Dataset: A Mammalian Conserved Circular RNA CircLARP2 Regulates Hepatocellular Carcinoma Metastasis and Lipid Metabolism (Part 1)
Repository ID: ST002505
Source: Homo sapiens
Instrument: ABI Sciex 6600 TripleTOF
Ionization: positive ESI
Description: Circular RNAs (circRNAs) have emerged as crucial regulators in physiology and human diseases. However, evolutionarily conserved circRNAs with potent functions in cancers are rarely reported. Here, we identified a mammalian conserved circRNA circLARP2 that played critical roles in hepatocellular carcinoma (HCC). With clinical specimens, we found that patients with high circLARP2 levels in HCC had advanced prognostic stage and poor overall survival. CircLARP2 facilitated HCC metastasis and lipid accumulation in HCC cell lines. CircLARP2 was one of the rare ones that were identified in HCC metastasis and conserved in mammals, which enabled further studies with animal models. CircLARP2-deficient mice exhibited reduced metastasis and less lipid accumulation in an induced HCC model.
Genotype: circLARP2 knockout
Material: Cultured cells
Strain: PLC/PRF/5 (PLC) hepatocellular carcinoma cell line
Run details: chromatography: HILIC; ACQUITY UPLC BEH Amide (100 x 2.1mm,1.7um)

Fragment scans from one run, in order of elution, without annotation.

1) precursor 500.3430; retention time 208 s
major [>20%] at m/z 86.0907, 98.9185, 132.0988, 227.1705, 268.7793, 298.2195, 336.0447, 482.1468.

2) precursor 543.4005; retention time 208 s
major [>20%] at m/z 308.7603, 311.1774.

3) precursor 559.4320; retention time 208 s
major [>20%] at m/z 291.0677, 559.4360.

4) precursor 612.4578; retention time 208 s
major [>20%] at m/z 73.0407, 104.1085, 324.7223, 355.0913, 357.0429, 357.0721.

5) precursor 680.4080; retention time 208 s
major [>20%] at m/z 495.4059.
minor [<20%] at m/z 662.4102, 663.4413.

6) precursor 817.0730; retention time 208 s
major [>20%] at m/z 391.0660, 393.0415, 442.0558, 444.0524, 446.0386, 446.0504, 446.0712, 492.5981, 495.0463, 497.0431, 497.0681, 497.0963, 499.0595, 552.0521, 557.4171, 631.5483.

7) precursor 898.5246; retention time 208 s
major [>20%] at m/z 898.4707, 898.5045, 898.5676.

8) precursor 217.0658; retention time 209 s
major [>20%] at m/z 82.0250, 102.0342, 111.0437, 112.0247, 119.0306, 130.0652, 158.0323.

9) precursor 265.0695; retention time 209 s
major [>20%] at m/z 136.0624.
minor [<20%] at m/z 55.0558, 61.0111, 68.0490, 82.0301, 102.0200, 102.0356, 102.0569, 114.0341, 114.0536, 116.0174, 118.0102, 120.0785, 120.0908, 148.0636, 160.0952, 164.0163, 177.0633, 178.0632, 178.0782, 189.0702, 189.0838, 217.0889.

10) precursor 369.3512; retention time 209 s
major [>20%] at m/z 137.0493, 137.0592, 266.2236.

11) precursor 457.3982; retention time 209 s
major [>20%] at m/z 383.1367, 398.3385.

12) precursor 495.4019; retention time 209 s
major [>20%] at m/z 137.0476, 156.0722, 157.0851, 177.0446, 495.4091.

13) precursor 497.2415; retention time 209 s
major [>20%] at m/z 71.0347, 104.0526, 177.0352, 179.0377, 184.0703, 233.0966, 249.1255, 362.1404, 479.1338.

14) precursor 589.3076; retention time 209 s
major [>20%] at m/z 137.0427, 229.1253, 589.3158.

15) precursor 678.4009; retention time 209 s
major [>20%] at m/z 184.0703, 444.6715, 493.3781, 553.0629, 660.1011.

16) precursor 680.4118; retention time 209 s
major [>20%] at m/z 495.3778, 495.4153.
minor [<20%] at m/z 184.0779, 495.4341, 564.4327, 607.3820, 662.3849.

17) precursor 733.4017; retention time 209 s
major [>20%] at m/z 184.0646.

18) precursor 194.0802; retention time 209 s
major [>20%] at m/z 91.0536.
minor [<20%] at m/z 76.0385.

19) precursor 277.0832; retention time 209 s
major [>20%] at m/z 116.0189, 142.0323, 174.0619, 200.0356.
minor [<20%] at m/z 80.0428, 84.0430, 96.9979, 114.0386, 131.0125, 159.0887, 174.0786.

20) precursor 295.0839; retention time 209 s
major [>20%] at m/z 137.0427.
minor [<20%] at m/z 138.0414.

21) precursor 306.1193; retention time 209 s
major [>20%] at m/z 174.0823.
minor [<20%] at m/z 57.0314.

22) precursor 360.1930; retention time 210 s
major [>20%] at m/z 97.0103, 182.1593, 212.1667, 240.1301, 240.1715, 343.1686.
minor [<20%] at m/z 81.0695, 105.0627, 116.0144, 137.0329, 137.0460, 163.1123, 179.0509, 188.1112, 223.1159, 252.1355, 257.1562, 257.1832, 315.1662.

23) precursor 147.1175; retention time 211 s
major [>20%] at m/z 45.0351, 60.0786.
minor [<20%] at m/z 44.0476, 58.0622, 65.0414, 84.0830, 88.0458, 147.1198.

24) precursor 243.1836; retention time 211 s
major [>20%] at m/z 104.1072.
minor [<20%] at m/z 60.0807.

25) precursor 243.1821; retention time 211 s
major [>20%] at m/z 104.1072.

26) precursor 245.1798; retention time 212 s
major [>20%] at m/z 104.1086.
minor [<20%] at m/z 60.0807.

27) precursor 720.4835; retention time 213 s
major [>20%] at m/z 184.0704, 342.0400.
minor [<20%] at m/z 237.0373, 340.0573, 343.0361, 344.0362, 344.9935, 345.0143, 345.0457, 346.0331, 394.0509, 395.0474, 399.0290, 426.6811, 428.6572, 448.0385, 451.0447, 452.0360, 468.2891.

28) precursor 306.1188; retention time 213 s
major [>20%] at m/z 174.0768.
minor [<20%] at m/z 137.0412.

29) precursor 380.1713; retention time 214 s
major [>20%] at m/z 380.1749.
minor [<20%] at m/z 130.0941, 137.0461, 137.0576, 151.0625, 158.0960, 184.0609, 221.1264, 230.1093, 230.1327, 245.0921, 277.0717, 291.0847, 291.0991.

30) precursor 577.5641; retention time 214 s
major [>20%] at m/z 71.0809, 81.0645, 83.0835, 95.0810, 97.0948, 109.0978, 123.1172, 149.1275, 151.1420, 165.1612, 219.2019, 239.2296, 239.2513, 245.1252, 265.2434, 497.0654, 575.7130.
